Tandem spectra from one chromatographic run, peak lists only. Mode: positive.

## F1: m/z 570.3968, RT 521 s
570.3913: 100; 568.7305: 7; 568.4913: 5; 568.3895: 5; 565.7280: 6; 564.9951: 6; 486.8546: 5; 437.1973: 5; 343.2697: 5; 329.2176: 6; 315.2042: 6; 291.2108: 5; 291.1880: 7; 284.7152: 5; 261.1622: 5; 226.9576: 9; 217.1077: 6; 159.9629: 5

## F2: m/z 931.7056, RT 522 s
931.7010: 100; 929.6705: 26; 928.6941: 29; 928.6524: 35; 927.6625: 18; 869.6459: 12; 844.5881: 14; 844.1378: 15; 645.4745: 15; 616.4323: 13; 545.3495: 15; 517.3790: 15; 443.3525: 23; 362.9228: 16; 333.1826: 12; 331.1296: 13; 268.1635: 12; 86.0945: 14

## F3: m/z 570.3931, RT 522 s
570.3970: 100; 567.5135: 8; 554.8563: 6; 505.2165: 5; 503.8140: 6; 329.2471: 5; 289.2600: 5; 287.1603: 5; 267.9812: 5; 263.1594: 5; 227.9537: 6; 226.9496: 15; 196.1013: 5; 189.1058: 6; 161.1348: 6; 161.0237: 5; 147.1332: 5; 109.1059: 5

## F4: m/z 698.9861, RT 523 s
698.9844: 100; 697.4763: 24; 696.4793: 5; 695.5947: 5; 695.4952: 5; 670.4537: 5; 669.9630: 7; 669.4608: 9; 475.4064: 4; 445.2397: 5; 430.9095: 11; 418.2248: 7; 417.2209: 7; 415.2589: 5; 390.0468: 4; 362.9205: 9; 226.9501: 18; 158.9605: 10

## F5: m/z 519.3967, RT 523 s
517.3773: 10; 517.2933: 5; 517.1528: 6; 473.3838: 5; 399.1436: 5; 330.1938: 7; 299.1070: 5; 298.1414: 5; 281.1010: 5; 264.1649: 14; 263.1604: 100; 226.9396: 5; 207.0869: 5; 189.0412: 5; 178.1358: 5; 159.1203: 9; 133.1029: 7; 105.0760: 6

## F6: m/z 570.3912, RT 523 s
570.3887: 100; 568.4279: 6; 567.4084: 8; 562.7389: 7; 560.4628: 6; 545.7320: 6; 511.2729: 6; 506.4329: 6; 497.7710: 6; 343.2489: 6; 315.1851: 6; 291.1692: 6; 287.1538: 12; 261.1448: 6; 227.9622: 7; 226.9460: 12; 158.9599: 7; 151.9709: 6

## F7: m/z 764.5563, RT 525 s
764.5615: 100; 762.5251: 9; 762.4829: 8; 762.0295: 7; 761.5176: 7; 760.5831: 6; 700.0047: 6; 699.4786: 9; 698.4719: 7; 602.5054: 8; 511.2966: 7; 509.2755: 10; 503.2782: 7; 485.2829: 7; 484.2722: 6; 483.2971: 7; 317.1791: 7; 265.9578: 7

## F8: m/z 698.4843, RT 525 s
698.4846: 100; 696.4781: 1; 696.2227: 1; 695.5314: 2; 695.4786: 1; 691.9688: 1; 591.8581: 1; 443.2314: 1; 430.9156: 1; 417.2183: 1; 401.2326: 1; 362.9263: 1; 311.2980: 1; 307.3205: 1; 283.1790: 1; 226.9527: 2

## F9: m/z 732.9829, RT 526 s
730.5220: 9; 729.5355: 15; 699.9931: 10; 699.6627: 5; 699.4905: 28; 698.9871: 100; 698.4839: 98; 697.9689: 6; 686.4821: 5; 590.5526: 6; 446.2598: 6; 420.2349: 5; 365.1234: 7; 362.9273: 6; 315.1857: 5; 255.9241: 5; 226.9879: 6; 226.9506: 12

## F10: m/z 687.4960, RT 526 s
687.5062: 62; 685.4919: 100; 685.4337: 72; 685.3535: 14; 684.9514: 28; 684.4833: 44; 683.9676: 52; 683.4810: 14; 431.2680: 21; 402.2321: 23; 401.2309: 42; 387.2684: 12; 369.2486: 14; 362.9315: 16; 271.9185: 18; 231.1911: 12; 173.1526: 28; 164.9209: 18

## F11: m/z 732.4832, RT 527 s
730.5229: 15; 730.1409: 7; 729.5341: 11; 728.5266: 5; 706.8168: 5; 705.8333: 7; 700.4908: 9; 699.9923: 22; 699.4908: 40; 698.9921: 92; 698.4880: 100; 697.9740: 5; 475.2845: 6; 445.2584: 7; 419.2392: 5; 417.4315: 5; 265.9601: 5; 226.9511: 7

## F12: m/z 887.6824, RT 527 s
887.6804: 100; 885.6500: 16; 883.6281: 4; 780.5902: 4; 631.4150: 12; 630.4066: 5; 629.4067: 10; 603.3778: 5; 545.4214: 5; 365.1380: 5; 306.1941: 5; 280.1606: 5; 279.1165: 5; 252.1226: 4; 226.9500: 10; 164.9194: 4; 142.9447: 4; 129.9855: 6

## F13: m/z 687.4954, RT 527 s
685.5027: 100; 685.4315: 67; 684.9775: 39; 684.4703: 47; 683.9618: 48; 683.4660: 26; 485.3316: 13; 403.2471: 13; 402.2340: 16; 401.2273: 27; 371.2435: 14; 349.2079: 18; 271.9162: 11; 243.1776: 18; 226.9456: 11; 214.1561: 13; 173.1548: 30; 164.9209: 18

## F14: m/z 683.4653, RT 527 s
683.4739: 100; 681.4881: 20; 680.5381: 9; 680.4929: 14; 679.5064: 8; 621.5065: 12; 617.4747: 12; 545.4147: 8; 505.3368: 10; 445.3093: 9; 429.2587: 14; 402.2377: 14; 401.2290: 43; 331.2235: 8; 289.2402: 10; 267.1233: 12; 231.1927: 10; 185.1641: 8

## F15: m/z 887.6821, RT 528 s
887.6821: 100; 885.6973: 6; 885.6410: 11; 884.6663: 6; 883.6721: 4; 847.3909: 4; 782.8698: 4; 748.0331: 5; 633.4048: 4; 631.4224: 4; 629.3947: 3; 627.3866: 4; 436.1217: 4; 403.2486: 4; 365.1282: 4; 226.9523: 5; 164.9209: 6; 129.9895: 5

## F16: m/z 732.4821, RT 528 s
730.5052: 4; 729.9951: 4; 729.5330: 4; 699.9920: 13; 699.4909: 19; 698.9885: 56; 698.4889: 100; 226.9528: 11

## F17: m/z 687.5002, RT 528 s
687.5067: 82; 685.5009: 100; 685.4390: 79; 684.9598: 27; 684.4677: 48; 683.9653: 46; 683.4792: 24; 618.4259: 23; 485.3412: 23; 369.2665: 24; 347.2606: 23; 271.9193: 22; 243.1754: 29; 226.9593: 23; 214.1514: 44; 185.1328: 56; 173.1531: 56; 115.1132: 25

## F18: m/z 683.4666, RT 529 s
683.4735: 100; 681.5263: 25; 681.4069: 14; 680.5579: 16; 617.4258: 16; 503.3585: 12; 487.3336: 15; 463.7888: 12; 403.2449: 15; 401.2271: 16; 399.2122: 15; 366.1399: 16; 365.1324: 14; 309.1099: 12; 226.9500: 15; 185.1337: 23; 173.1534: 20; 115.1128: 16

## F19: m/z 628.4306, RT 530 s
628.4309: 100; 626.5076: 9; 625.4763: 12; 625.4442: 13; 596.5987: 10; 586.2067: 10; 463.4004: 8; 403.2226: 8; 357.1925: 10; 348.1981: 8; 345.2036: 27; 343.3379: 11; 333.1676: 8; 284.8479: 8; 278.1123: 8; 226.9502: 10; 197.9812: 8; 147.1128: 7

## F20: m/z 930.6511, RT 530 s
930.6639: 100; 928.6682: 36; 927.6710: 48; 926.7256: 23; 872.9287: 20; 845.5514: 19; 844.5514: 22; 786.3402: 19; 784.5402: 19; 650.3441: 20; 647.4365: 21; 521.8491: 19; 486.3641: 23; 474.9867: 21; 402.9312: 20; 362.9277: 23; 265.9637: 42; 226.9519: 51

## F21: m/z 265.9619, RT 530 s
264.1445: 92; 250.1546: 47; 249.1423: 100; 247.1320: 53; 239.8374: 53; 239.1327: 58; 233.2257: 49; 219.8518: 55; 182.0964: 42; 163.1059: 56; 152.0742: 45; 151.0753: 59; 150.0651: 53; 142.8249: 46; 140.1145: 64; 129.9896: 51; 98.9492: 47; 89.0432: 42

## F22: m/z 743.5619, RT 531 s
743.5652: 100; 741.5244: 38; 740.5353: 24; 740.0195: 14; 718.4904: 15; 699.5124: 14; 698.9922: 14; 698.4958: 19; 538.4066: 14; 488.3174: 15; 485.2872: 63; 289.1544: 15; 265.9625: 17; 226.9527: 42; 200.9533: 17; 183.9805: 14; 129.9890: 17; 112.1256: 13

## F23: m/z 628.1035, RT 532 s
628.1025: 100; 626.4874: 19; 625.4642: 34; 625.1095: 33; 624.4286: 22; 604.7303: 17; 602.9371: 16; 595.4326: 17; 566.8869: 25; 359.9806: 15; 347.2193: 34; 345.2035: 19; 344.1689: 15; 343.1834: 15; 226.9469: 18; 158.9633: 35; 123.0463: 15; 117.0896: 19

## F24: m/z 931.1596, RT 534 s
931.1512: 100; 927.7223: 39; 927.6838: 28; 927.6264: 16; 893.6595: 14; 863.5962: 13; 846.1347: 13; 844.0883: 18; 728.7729: 19; 698.9741: 13; 673.8865: 13; 664.8865: 13; 644.3027: 13; 616.7964: 13; 362.9303: 16; 354.9109: 17; 226.9521: 24; 111.0411: 13

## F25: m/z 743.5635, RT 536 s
743.5607: 100; 741.5236: 24; 741.4706: 11; 741.0008: 20; 740.5667: 12; 725.2043: 8; 724.8723: 8; 583.9137: 9; 487.2986: 10; 485.2819: 19; 459.2441: 8; 327.1920: 13; 265.9577: 32; 239.1240: 9; 235.1311: 12; 226.9488: 11; 183.0828: 8; 141.0532: 9

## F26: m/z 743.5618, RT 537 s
743.5558: 100; 741.5562: 17; 741.5274: 13; 740.6447: 10; 739.5844: 10; 690.9881: 9; 640.6665: 9; 571.4310: 11; 487.3131: 13; 486.2978: 22; 485.2896: 26; 466.2916: 9; 460.2739: 10; 284.7012: 9; 265.9608: 9; 233.0807: 9; 226.9529: 14; 199.0212: 9

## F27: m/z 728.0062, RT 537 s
728.0096: 100; 726.5042: 48; 725.5729: 18; 725.5028: 47; 724.5837: 23; 705.8389: 13; 698.9858: 17; 698.4766: 24; 685.4330: 18; 661.4364: 14; 593.4526: 12; 547.5354: 11; 546.5204: 11; 482.3276: 11; 469.3039: 15; 418.2292: 12; 321.1812: 11; 265.9578: 20

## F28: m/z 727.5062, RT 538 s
727.5092: 100; 725.5172: 10; 725.1715: 11; 724.8264: 6; 724.5760: 6; 706.1614: 6; 698.9969: 5; 698.4844: 6; 690.9745: 4; 686.4268: 5; 685.4363: 13; 594.4538: 3; 447.3099: 4; 443.2754: 4; 401.2290: 4; 262.2556: 8; 226.9533: 4; 158.9614: 4

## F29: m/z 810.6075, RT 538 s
810.6042: 100; 809.0959: 20; 808.6219: 18; 807.6327: 27; 807.5844: 17; 806.5559: 13; 774.7320: 14; 672.4171: 12; 537.9146: 14; 469.9198: 12; 430.9234: 15; 401.9352: 18; 333.9472: 14; 265.9621: 33; 226.9496: 32; 199.0044: 12; 197.8308: 12; 158.9663: 12

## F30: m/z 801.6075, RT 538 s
799.6196: 61; 799.5742: 80; 798.6751: 45; 798.6035: 55; 798.5521: 48; 797.6627: 43; 797.5712: 64; 797.5503: 50; 776.0665: 50; 769.5490: 58; 735.6512: 72; 617.3969: 49; 498.9065: 47; 470.9362: 62; 430.9017: 77; 265.9573: 60; 226.9531: 100; 161.0231: 45

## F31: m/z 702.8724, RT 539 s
700.5402: 25; 700.0974: 12; 699.9920: 14; 699.8698: 12; 699.6735: 12; 699.4971: 35; 698.9927: 70; 683.1384: 11; 667.1341: 12; 618.4151: 16; 545.3472: 11; 393.2363: 11; 365.1433: 11; 361.2283: 13; 226.9518: 100; 192.1001: 11; 158.9642: 31; 134.9960: 12

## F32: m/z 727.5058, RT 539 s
727.5068: 100; 725.8292: 4; 725.5081: 4; 725.4193: 2; 725.1681: 6; 725.0142: 2; 724.8396: 2; 724.5737: 3; 723.5446: 3; 723.4928: 2; 706.8349: 2; 705.8184: 7; 698.4777: 3; 685.4282: 6; 423.2749: 2; 401.9310: 3; 401.2307: 3; 265.9606: 3

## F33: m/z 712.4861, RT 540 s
712.4836: 100; 710.5200: 24; 709.5093: 15; 708.1149: 10; 692.7427: 9; 689.9873: 10; 686.4657: 15; 686.1352: 20; 647.4850: 12; 429.2527: 12; 366.1889: 10; 359.2020: 10; 347.1655: 10; 265.9597: 22; 205.0377: 9; 155.1077: 10; 133.0984: 9; 129.9845: 12

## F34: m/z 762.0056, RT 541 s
760.0378: 12; 759.5343: 27; 758.5987: 18; 729.5090: 14; 728.5084: 55; 728.0055: 79; 727.5019: 100; 726.5294: 12; 725.0378: 10; 723.0367: 11; 502.2807: 12; 495.7206: 10; 430.9085: 11; 365.1394: 15; 362.9424: 16; 265.9641: 11; 226.9493: 21; 158.9629: 10

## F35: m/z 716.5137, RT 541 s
716.5089: 100; 714.5420: 39; 713.6407: 30; 713.5004: 55; 712.9888: 52; 712.4867: 51; 601.0228: 33; 505.3700: 33; 433.2800: 34; 429.2722: 28; 290.2449: 28; 277.1949: 34; 231.1890: 37; 226.9508: 65; 175.1421: 28; 173.1543: 38; 158.9613: 25; 68.9847: 27

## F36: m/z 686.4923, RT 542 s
686.4865: 100; 684.9803: 13; 684.4797: 11; 684.3070: 11; 683.9429: 10; 683.4800: 25; 667.8397: 10; 667.1273: 15; 666.8585: 11; 666.7985: 29; 663.4634: 11; 401.2318: 14; 399.2282: 13; 390.8456: 10; 377.2328: 13; 344.1089: 10; 332.2504: 12; 226.9508: 19

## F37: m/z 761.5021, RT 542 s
759.5467: 21; 758.9934: 5; 758.5773: 13; 758.5273: 6; 757.5641: 8; 757.5002: 6; 748.2668: 6; 729.5123: 6; 729.0077: 13; 728.5125: 43; 728.0100: 80; 727.5089: 100; 705.4631: 6; 690.4856: 6; 421.2248: 6; 401.9392: 6; 362.9236: 8; 265.9561: 6

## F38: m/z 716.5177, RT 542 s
716.5248: 46; 714.5443: 38; 714.0051: 34; 713.9756: 28; 713.5385: 100; 713.4834: 50; 712.9841: 40; 430.9041: 23; 430.2788: 21; 319.1208: 21; 311.2274: 20; 243.1754: 30; 231.1949: 20; 226.9501: 34; 206.1417: 23; 185.1355: 40; 173.1530: 33; 130.0107: 22

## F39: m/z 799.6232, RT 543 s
799.6229: 100; 797.6149: 21; 796.5991: 16; 783.5621: 11; 729.4949: 14; 729.0030: 11; 728.5193: 14; 727.9965: 10; 619.4088: 11; 529.3999: 13; 517.3121: 11; 515.3567: 12; 487.2614: 9; 327.2029: 12; 227.9452: 10; 226.9524: 25; 213.1145: 9; 158.9662: 20

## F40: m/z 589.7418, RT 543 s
589.7375: 100; 587.5417: 38; 587.4558: 78; 587.4120: 35; 586.4415: 47; 568.0605: 33; 560.3992: 40; 554.8817: 34; 554.3807: 34; 366.1139: 36; 348.2381: 40; 321.1167: 38; 320.8708: 41; 268.0092: 33; 227.9524: 33; 182.9620: 37; 158.9630: 38; 76.8820: 38

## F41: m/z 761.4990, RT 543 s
759.5727: 9; 759.5258: 5; 758.5684: 6; 757.5871: 4; 730.0232: 5; 729.5156: 5; 729.0081: 14; 728.5092: 45; 728.1896: 4; 728.0078: 51; 727.5065: 100; 726.4979: 4; 226.9532: 7

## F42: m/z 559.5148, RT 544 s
559.5146: 100; 557.9052: 10; 557.3884: 10; 556.3765: 11; 535.1248: 10; 527.3517: 11; 405.3383: 11; 351.2015: 10; 303.2317: 14; 285.0531: 9; 284.9893: 12; 283.1560: 11; 282.2834: 10; 263.1681: 10; 249.1527: 13; 243.0202: 9; 234.1136: 12; 211.1593: 17

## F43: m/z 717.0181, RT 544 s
715.4256: 33; 714.9216: 33; 714.5280: 100; 713.5466: 72; 713.0140: 45; 647.4728: 33; 567.4677: 34; 543.4692: 34; 514.8435: 35; 369.2626: 41; 289.2292: 38; 272.2183: 37; 185.1333: 35; 173.1524: 38; 173.1205: 36; 158.9675: 47; 140.0700: 43; 115.1095: 52

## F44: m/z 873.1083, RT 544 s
873.1129: 100; 870.6746: 43; 869.6473: 54; 671.9880: 15; 646.4754: 14; 569.3166: 15; 566.8833: 20; 560.5320: 25; 533.3736: 20; 431.9157: 32; 430.9100: 17; 401.9234: 26; 399.3355: 15; 362.9287: 38; 318.9322: 15; 265.9594: 26; 226.9491: 41; 90.9827: 15

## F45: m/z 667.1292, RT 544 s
667.1282: 100; 665.5203: 14; 665.4750: 24; 664.1192: 10; 663.4875: 16; 651.2025: 10; 465.1878: 11; 457.8190: 10; 430.9134: 13; 381.2039: 11; 362.9205: 12; 311.2980: 12; 283.2652: 12; 226.9513: 31; 159.0782: 10; 158.9654: 9; 129.9857: 10; 104.0860: 11

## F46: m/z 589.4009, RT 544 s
589.4081: 100; 587.8794: 20; 587.5486: 26; 587.4614: 46; 586.8096: 26; 586.3809: 22; 532.3729: 23; 525.2806: 21; 401.2651: 23; 313.2756: 20; 282.0829: 29; 279.1583: 21; 270.9894: 38; 267.1535: 22; 265.9653: 27; 226.9503: 22; 147.1107: 22; 131.0056: 20

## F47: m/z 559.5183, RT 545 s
559.5191: 100; 557.4111: 12; 533.8536: 12; 518.3013: 12; 430.3393: 12; 374.2873: 12; 345.0311: 14; 333.1913: 12; 314.8980: 17; 274.1981: 13; 263.1606: 12; 241.0752: 11; 222.9746: 12; 217.0844: 13; 216.9320: 12; 203.9498: 15; 161.0588: 15; 90.9717: 13

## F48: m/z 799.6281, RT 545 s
799.6281: 100; 797.5948: 19; 749.0255: 8; 728.5235: 16; 728.4717: 10; 728.0015: 11; 727.5111: 11; 661.4343: 8; 631.1005: 8; 560.5234: 8; 551.3246: 8; 518.2811: 9; 489.3122: 8; 359.2645: 8; 303.1567: 8; 226.9531: 17; 217.0823: 8; 129.9885: 12

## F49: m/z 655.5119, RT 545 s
655.5128: 100; 653.4932: 23; 652.4972: 16; 629.4381: 10; 617.9122: 11; 606.0619: 10; 539.8339: 12; 428.2051: 12; 386.2378: 12; 371.2390: 15; 365.1441: 10; 345.2059: 11; 331.2160: 10; 252.8871: 10; 226.9534: 20; 225.1073: 10; 221.0842: 10; 158.9668: 12

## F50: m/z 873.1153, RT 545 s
873.1180: 100; 870.6678: 34; 870.6299: 15; 869.6716: 29; 869.6522: 21; 842.7714: 12; 810.5798: 13; 673.8829: 20; 634.8822: 14; 615.4185: 13; 560.5077: 11; 559.5216: 16; 469.9262: 12; 430.9098: 40; 362.9253: 26; 293.1823: 12; 265.9650: 17; 226.9548: 51

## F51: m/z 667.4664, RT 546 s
667.4683: 100; 665.4897: 32; 664.4905: 31; 650.9362: 18; 631.4752: 22; 629.3818: 23; 465.3270: 20; 412.2673: 21; 387.2859: 19; 365.1379: 31; 362.9305: 34; 311.2988: 22; 284.2674: 25; 283.2639: 54; 226.9527: 51; 158.9646: 23; 129.9839: 34; 120.9643: 19

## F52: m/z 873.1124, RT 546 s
873.1125: 100; 871.0765: 14; 870.7407: 22; 870.6674: 12; 870.6259: 16; 869.6545: 53; 767.1682: 12; 741.9145: 10; 694.1491: 10; 673.8848: 13; 559.5137: 16; 537.9191: 11; 465.1932: 12; 430.9117: 14; 362.9313: 34; 265.9683: 21; 227.9545: 23; 226.9491: 43

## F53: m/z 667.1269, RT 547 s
667.1298: 100; 665.4866: 24; 664.5037: 16; 663.5183: 16; 663.4726: 15; 662.4308: 15; 643.7709: 13; 629.3792: 18; 617.4070: 13; 430.9226: 14; 362.9212: 17; 328.9754: 14; 283.2660: 18; 265.9669: 18; 248.1155: 14; 226.9482: 30; 158.9657: 21; 129.9814: 21

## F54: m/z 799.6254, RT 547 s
799.6283: 100; 797.6271: 48; 796.5916: 29; 769.0199: 26; 728.5325: 30; 728.5231: 26; 728.0464: 26; 728.0064: 31; 727.5023: 26; 723.1240: 24; 660.4516: 32; 545.3622: 27; 515.3451: 26; 383.1015: 21; 326.6784: 20; 226.9514: 40; 218.9307: 23; 158.9627: 27

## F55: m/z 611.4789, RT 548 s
611.4812: 100; 609.9670: 12; 609.9165: 11; 609.5038: 12; 609.4086: 17; 608.4371: 10; 603.1597: 11; 590.4179: 10; 589.7373: 25; 589.4059: 18; 549.4327: 12; 330.2092: 10; 327.2032: 11; 304.9723: 10; 301.0678: 11; 266.9644: 9; 192.1438: 9; 132.9817: 9

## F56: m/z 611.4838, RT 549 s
611.4830: 100; 609.4738: 9; 609.4124: 9; 608.9265: 11; 590.1283: 8; 589.7612: 15; 589.4056: 17; 488.2798: 8; 474.3289: 8; 384.2808: 8; 331.2037: 8; 329.2116: 13; 327.2422: 10; 327.1990: 9; 305.1773: 10; 270.9763: 9; 135.0050: 9; 61.9152: 9

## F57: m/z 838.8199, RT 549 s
835.6206: 19; 806.5688: 16; 797.5725: 14; 792.8342: 14; 687.4681: 14; 640.3547: 14; 566.8839: 25; 560.3845: 15; 498.9057: 42; 431.9436: 14; 430.9151: 56; 362.9269: 39; 294.9384: 17; 265.9622: 15; 226.9506: 100; 226.0694: 14; 197.9675: 20; 158.9646: 20

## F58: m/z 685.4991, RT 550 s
685.4998: 33; 683.9933: 7; 683.5305: 8; 683.4780: 8; 682.5148: 10; 666.4575: 8; 524.3326: 6; 440.9454: 6; 430.9355: 6; 403.2440: 7; 402.2324: 30; 401.2271: 100; 383.2326: 6; 362.9189: 7; 329.2486: 7; 245.1551: 10; 226.9487: 7; 128.9561: 6

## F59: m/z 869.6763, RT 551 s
868.1170: 36; 867.6373: 100; 866.6292: 36; 719.0208: 36; 649.4219: 33; 613.4214: 63; 587.3525: 65; 559.4319: 41; 453.0657: 32; 430.9370: 33; 430.9091: 55; 362.9238: 35; 333.1996: 32; 265.9584: 36; 226.9507: 70; 173.1529: 33; 158.9643: 35; 121.0971: 51

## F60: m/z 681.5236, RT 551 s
679.5473: 13; 679.4970: 9; 678.1200: 8; 648.4493: 8; 628.4327: 9; 467.8030: 8; 402.2285: 11; 401.2274: 100; 399.2080: 10; 366.1582: 8; 365.1371: 24; 337.1038: 15; 304.9777: 9; 301.0539: 8; 257.0995: 8; 226.9554: 13; 197.9701: 10; 158.9630: 7

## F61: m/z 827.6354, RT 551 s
827.6332: 100; 825.6393: 96; 825.5601: 48; 825.0789: 29; 824.0612: 20; 791.0455: 20; 763.5832: 21; 759.5630: 22; 695.3577: 20; 447.8989: 19; 430.9093: 30; 352.9032: 19; 296.1848: 21; 294.9336: 30; 265.9602: 40; 226.9549: 35; 175.0315: 19; 111.9778: 23

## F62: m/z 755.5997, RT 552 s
755.6028: 100; 753.5780: 16; 753.5221: 12; 752.5623: 10; 752.1768: 11; 727.5023: 25; 712.3691: 9; 688.4748: 8; 661.7947: 9; 502.2849: 11; 470.2973: 9; 469.2880: 9; 430.3127: 9; 401.2285: 12; 319.2519: 9; 265.9582: 11; 226.9529: 11; 90.9752: 8

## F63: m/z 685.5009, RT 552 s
685.5035: 43; 683.5302: 7; 683.0020: 8; 682.5309: 8; 682.4652: 9; 681.5311: 8; 667.4440: 7; 666.7823: 10; 431.2760: 9; 403.2306: 15; 402.2319: 27; 401.2285: 100; 345.2349: 7; 339.9313: 7; 265.9666: 9; 204.0995: 9; 196.8974: 8; 131.0079: 7

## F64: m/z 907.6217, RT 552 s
905.6835: 69; 904.6385: 45; 903.6472: 30; 891.3270: 23; 874.6143: 23; 873.6285: 70; 873.1160: 84; 872.6047: 57; 634.8713: 25; 566.8822: 36; 498.9047: 40; 469.9170: 29; 430.9127: 84; 362.9253: 44; 294.9335: 25; 265.9620: 29; 226.9487: 100; 129.9888: 26

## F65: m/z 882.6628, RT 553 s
882.6689: 100; 881.1215: 19; 879.6285: 23; 859.8893: 20; 854.1088: 18; 829.5372: 18; 626.3661: 19; 569.1031: 19; 542.0886: 20; 537.9042: 20; 513.9713: 19; 413.3079: 18; 390.9597: 18; 362.9296: 32; 298.7881: 20; 296.9795: 19; 249.1339: 18; 226.9512: 49

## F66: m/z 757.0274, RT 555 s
757.0294: 100; 754.6670: 7; 754.5219: 8; 753.9975: 9; 753.5558: 14; 745.2416: 7; 744.4981: 8; 728.0115: 8; 727.4981: 11; 726.0157: 8; 720.6348: 7; 719.5011: 9; 660.2834: 6; 593.3952: 7; 498.8927: 8; 349.1857: 9; 294.9520: 6; 217.0812: 9

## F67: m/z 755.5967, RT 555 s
755.6002: 100; 753.5705: 67; 753.0497: 15; 752.5625: 12; 751.6412: 11; 743.0068: 10; 736.8405: 10; 725.9827: 11; 719.4853: 15; 711.3821: 11; 666.9478: 10; 584.5159: 10; 469.9218: 10; 449.2619: 9; 365.1431: 13; 265.9674: 16; 226.9497: 20; 189.0506: 12

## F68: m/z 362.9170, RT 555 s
361.2763: 24; 361.2352: 22; 361.1884: 20; 360.2296: 20; 333.8409: 22; 328.2223: 18; 319.2138: 19; 263.1619: 20; 226.9560: 54; 223.0991: 18; 205.2580: 23; 181.0844: 25; 158.9645: 100; 147.0942: 20; 147.0484: 18; 142.1586: 20; 114.9499: 22; 90.9773: 19

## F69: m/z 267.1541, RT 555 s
267.1570: 100; 251.2073: 7; 249.1542: 16; 244.8968: 8; 244.8657: 8; 242.8473: 7; 241.8846: 6; 223.1466: 9; 214.7990: 10; 210.0346: 10; 198.1136: 7; 180.0690: 7; 149.1270: 8; 145.1161: 6; 139.0368: 10; 137.8576: 7; 129.9893: 7; 56.9900: 9

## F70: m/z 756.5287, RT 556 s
756.5318: 100; 754.5454: 4; 754.5079: 3; 753.5672: 6; 727.5093: 3; 726.5085: 3; 718.6137: 3; 690.4807: 4; 688.8480: 3; 471.3104: 5; 430.9147: 3; 365.1328: 3; 349.2789: 3; 265.9628: 4; 226.9544: 11; 186.1203: 3; 158.9661: 4; 97.0795: 3

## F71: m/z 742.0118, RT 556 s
742.0084: 100; 740.5087: 49; 739.5853: 39; 739.5485: 64; 739.5072: 46; 738.5214: 61; 722.6225: 39; 638.0983: 39; 605.8919: 33; 485.3128: 58; 459.2984: 35; 365.1568: 33; 333.9512: 61; 265.9631: 81; 226.9528: 87; 173.1642: 34; 132.9914: 33; 129.9856: 35

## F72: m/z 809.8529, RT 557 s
807.6282: 64; 807.0480: 37; 806.5731: 38; 806.0668: 47; 798.7441: 33; 723.8257: 33; 665.9628: 39; 605.9217: 50; 605.8849: 40; 469.9283: 100; 430.9077: 67; 401.9357: 40; 377.1240: 38; 362.9247: 38; 265.9644: 48; 226.9518: 87; 197.9755: 40; 158.9645: 43

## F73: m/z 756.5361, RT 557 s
756.5375: 100; 755.0170: 2; 754.5215: 2; 753.5635: 2; 750.1308: 2; 727.5704: 2; 727.5171: 2; 703.5020: 1; 692.5656: 2; 645.4935: 2; 615.8228: 1; 527.5770: 1; 469.9251: 2; 362.9367: 1; 267.1891: 2; 265.9631: 3; 253.1167: 1; 226.9539: 2

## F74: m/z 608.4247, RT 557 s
608.4288: 100; 599.1154: 10; 589.7681: 10; 589.7353: 13; 589.4115: 22; 559.0832: 15; 347.2312: 12; 271.7164: 13; 270.9958: 11; 265.9659: 18; 245.1262: 11; 245.0857: 11; 237.1535: 10; 221.9678: 11; 200.9518: 30; 197.9650: 10; 158.9798: 13; 129.9882: 34

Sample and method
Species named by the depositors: Homo sapiens
Mass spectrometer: maXis
Preparation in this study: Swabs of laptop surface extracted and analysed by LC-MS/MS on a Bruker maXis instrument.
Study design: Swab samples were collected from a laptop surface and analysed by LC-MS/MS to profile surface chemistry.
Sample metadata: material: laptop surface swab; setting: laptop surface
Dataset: laptop v3
MassIVE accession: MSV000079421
